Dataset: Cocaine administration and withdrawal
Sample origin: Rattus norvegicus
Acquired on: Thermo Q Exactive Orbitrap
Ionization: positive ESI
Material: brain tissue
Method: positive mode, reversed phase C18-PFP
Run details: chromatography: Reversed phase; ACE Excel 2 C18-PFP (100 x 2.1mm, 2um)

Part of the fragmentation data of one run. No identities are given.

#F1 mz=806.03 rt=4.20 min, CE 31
> 40 %: 762.27 | 10–40 %: 724.46	631.41	578.01 | ≤ 10 %: 764.37	756.19	707.22	635.06	634.40	574.71

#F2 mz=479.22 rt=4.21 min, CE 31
> 40 %: 467.68

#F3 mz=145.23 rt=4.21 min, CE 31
> 40 %: 127.06	85.10 | ≤ 10 %: 103.07	99.10	86.06

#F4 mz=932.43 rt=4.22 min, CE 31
> 40 %: 864.69	858.65	738.52	637.04 | 10–40 %: 794.93	707.18	538.04 | ≤ 10 %: 759.37	660.26	579.15

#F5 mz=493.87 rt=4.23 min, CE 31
> 40 %: 482.33 | ≤ 10 %: 305.77

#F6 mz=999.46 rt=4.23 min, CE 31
> 40 %: 955.52	932.50 | 10–40 %: 949.64	917.92 | ≤ 10 %: 956.39	935.83	934.44	923.61	912.07	875.96

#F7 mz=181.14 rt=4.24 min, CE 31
> 40 %: 134.14	133.14 | 10–40 %: 148.99	135.11 | ≤ 10 %: 163.04	162.03	132.11

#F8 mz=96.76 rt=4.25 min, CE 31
> 40 %: 79.18	69.23 | 10–40 %: 68.29	55.23 | ≤ 10 %: 67.11

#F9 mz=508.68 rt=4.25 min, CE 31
> 40 %: 497.02 | ≤ 10 %: 349.91	273.62	251.59	221.15

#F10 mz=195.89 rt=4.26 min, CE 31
> 40 %: 163.96 | 10–40 %: 178.08	177.10	163.24	154.15 | ≤ 10 %: 179.05	151.12	149.11	137.08	135.16

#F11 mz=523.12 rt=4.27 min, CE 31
> 40 %: 511.67 | ≤ 10 %: 335.23	320.47	305.88	295.46	273.47	251.62	221.11

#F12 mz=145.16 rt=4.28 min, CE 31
> 40 %: 127.06	85.10 | ≤ 10 %: 103.15	99.08	86.07

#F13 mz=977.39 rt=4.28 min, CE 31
> 40 %: 962.53	959.74	958.71	957.63	950.62	938.00	934.43	932.94	931.24	882.81

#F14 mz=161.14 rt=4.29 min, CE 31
> 40 %: 87.17 | ≤ 10 %: 129.00

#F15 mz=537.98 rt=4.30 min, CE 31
> 40 %: 526.37 | ≤ 10 %: 517.27	364.41	349.94	335.20	320.49	305.80	273.75	229.64	221.16

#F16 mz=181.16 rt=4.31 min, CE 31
> 40 %: 135.15	134.15	133.14 | 10–40 %: 163.11	148.97 | ≤ 10 %: 162.04	145.12	107.18	95.20

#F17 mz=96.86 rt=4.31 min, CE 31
> 40 %: 69.16 | 10–40 %: 79.21	67.19	55.17 | ≤ 10 %: 70.02

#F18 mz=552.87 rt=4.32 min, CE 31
> 40 %: 541.07 | ≤ 10 %: 532.07	364.36	335.11	320.62	317.49	305.88	291.36	273.48	251.55

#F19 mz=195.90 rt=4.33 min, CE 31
> 40 %: 164.06 | 10–40 %: 177.04	163.31 | ≤ 10 %: 178.07	167.08	154.10	151.05	137.08

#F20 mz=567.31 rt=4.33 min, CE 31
> 40 %: 555.74 | ≤ 10 %: 546.72	532.13	364.33	335.24	320.50	305.83	295.53	251.58	229.59

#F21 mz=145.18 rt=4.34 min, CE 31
> 40 %: 127.06	85.10 | ≤ 10 %: 103.18	99.15	86.10

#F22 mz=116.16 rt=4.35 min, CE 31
> 40 %: 70.06 | 10–40 %: 84.07

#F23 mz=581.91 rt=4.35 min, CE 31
> 40 %: 570.41 | 10–40 %: 546.68	295.64	251.76 | ≤ 10 %: 561.40	349.73	305.93	291.26	273.58	221.03

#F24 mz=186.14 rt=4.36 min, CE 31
> 40 %: 169.01	167.06	110.06 | 10–40 %: 170.04	168.05	157.00	154.05	153.08	140.15	139.07

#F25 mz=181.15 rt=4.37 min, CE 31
> 40 %: 134.13	133.17 | 10–40 %: 148.97	135.11 | ≤ 10 %: 163.06	162.01	132.21

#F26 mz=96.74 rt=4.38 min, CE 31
> 40 %: 69.21 | 10–40 %: 79.20	68.51	55.14 | ≤ 10 %: 96.81

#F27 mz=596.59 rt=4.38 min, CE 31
> 40 %: 585.07 | 10–40 %: 576.17	561.75	364.38	305.86	273.53	251.40	221.16 | ≤ 10 %: 555.52	243.09

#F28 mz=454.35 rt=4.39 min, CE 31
> 40 %: 410.31	408.30	364.32 | 10–40 %: 444.64	411.36	409.26	407.58	363.27	352.18	319.31

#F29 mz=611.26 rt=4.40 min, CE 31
> 40 %: 599.71 | 10–40 %: 590.90	576.11	335.20	273.54	265.13	251.64	243.09	229.63	221.18

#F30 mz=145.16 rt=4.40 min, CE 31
> 40 %: 127.08	85.10 | ≤ 10 %: 103.16	99.11	86.12

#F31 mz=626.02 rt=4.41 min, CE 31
> 40 %: 614.33 | 10–40 %: 605.42	590.71	335.07	305.84	291.27	273.54	251.44	229.43	221.10

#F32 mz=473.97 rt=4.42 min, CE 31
> 40 %: 461.02 | 10–40 %: 455.28	372.61	339.64	328.60	317.44	314.81	300.10	285.62	221.10

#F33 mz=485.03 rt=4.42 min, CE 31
> 40 %: 472.09 | 10–40 %: 361.75	350.58	339.65	329.55	317.66	314.80	300.10	285.68	221.12

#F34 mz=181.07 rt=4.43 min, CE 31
> 40 %: 134.13	133.14 | 10–40 %: 148.94	135.09 | ≤ 10 %: 163.07	162.10	132.08

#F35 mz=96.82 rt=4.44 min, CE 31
> 40 %: 69.13	55.14 | 10–40 %: 79.27 | ≤ 10 %: 80.64	68.18	67.20

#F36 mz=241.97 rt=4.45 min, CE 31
> 40 %: 225.24

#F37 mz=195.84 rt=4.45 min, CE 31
> 40 %: 163.96	151.06 | 10–40 %: 178.05	177.08	163.01	154.12	152.10 | ≤ 10 %: 167.11	137.17	105.12

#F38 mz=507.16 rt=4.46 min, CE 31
> 40 %: 494.06	361.54	344.10	339.49	317.66	314.86	300.10	221.06 | 10–40 %: 383.55	285.33

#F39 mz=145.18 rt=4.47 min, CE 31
> 40 %: 127.05	85.11 | ≤ 10 %: 103.09	99.11	86.10

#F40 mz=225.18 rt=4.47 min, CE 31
> 40 %: 207.08	161.14	133.14 | 10–40 %: 174.12	165.11 | ≤ 10 %: 208.20	189.17	162.22	134.11	119.19

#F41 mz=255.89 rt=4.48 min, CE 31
> 40 %: 238.11	237.10	222.93 | 10–40 %: 256.11	239.08	228.09	227.05	224.05	213.03	209.18

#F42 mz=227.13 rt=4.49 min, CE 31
> 40 %: 209.11	208.10	162.13	134.14	133.14 | 10–40 %: 175.15	174.10	166.10	161.14 | ≤ 10 %: 190.04

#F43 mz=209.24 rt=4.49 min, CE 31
> 40 %: 134.14 | 10–40 %: 135.12	133.23

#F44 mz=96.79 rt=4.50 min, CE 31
> 40 %: 69.23	55.08 | 10–40 %: 79.22	68.11	67.20

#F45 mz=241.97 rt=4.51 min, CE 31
> 40 %: 225.09

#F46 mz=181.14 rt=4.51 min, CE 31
> 40 %: 134.15	133.16 | 10–40 %: 149.04	135.11 | ≤ 10 %: 163.09	162.02	132.20

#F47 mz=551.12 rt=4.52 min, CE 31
> 40 %: 538.10	344.09	339.65	320.51	317.73	300.17	291.37	285.55	251.68	221.11

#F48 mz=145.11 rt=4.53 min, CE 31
> 40 %: 127.06	85.12 | ≤ 10 %: 103.11	99.09	86.11

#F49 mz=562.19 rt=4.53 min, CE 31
> 40 %: 361.65	350.55	344.05	339.76	335.19	314.84	305.93	300.20	285.62	221.18

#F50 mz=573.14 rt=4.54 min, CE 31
> 40 %: 349.69	343.90	320.68	314.79	305.80	300.22	285.43	270.84	251.73	221.24

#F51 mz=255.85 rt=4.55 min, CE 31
> 40 %: 237.12	222.98 | 10–40 %: 239.05	238.09	227.03	224.04	213.07	210.98	210.19	209.07

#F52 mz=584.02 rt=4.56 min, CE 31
> 40 %: 344.08	335.23	329.56	320.57	314.88	305.80	300.34	251.59	243.15	221.05

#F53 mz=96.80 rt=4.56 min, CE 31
> 40 %: 69.10	55.29 | 10–40 %: 79.19 | ≤ 10 %: 96.78

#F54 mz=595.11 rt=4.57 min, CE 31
> 40 %: 394.55	349.61	344.17	335.19	328.84	300.24	285.50	273.59	243.10	221.25

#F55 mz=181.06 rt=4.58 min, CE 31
> 40 %: 134.13	133.14 | 10–40 %: 148.97	135.11 | ≤ 10 %: 163.02	162.00	132.34

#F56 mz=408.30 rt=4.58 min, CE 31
> 40 %: 362.23	306.18 | 10–40 %: 363.26	316.21	288.17	173.06 | ≤ 10 %: 334.23	307.32	289.21	253.18

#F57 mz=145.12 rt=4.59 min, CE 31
> 40 %: 127.05	85.11 | ≤ 10 %: 103.19	99.08	86.08

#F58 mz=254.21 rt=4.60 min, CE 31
> 40 %: 237.13

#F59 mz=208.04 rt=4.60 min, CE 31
> 40 %: 191.07	190.17	189.06	181.19	179.11	174.95	153.16 | 10–40 %: 180.15	176.06	151.20

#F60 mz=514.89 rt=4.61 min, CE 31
> 40 %: 372.72	361.69	350.64	344.18	339.62	329.48	328.56	317.72	314.83	285.41
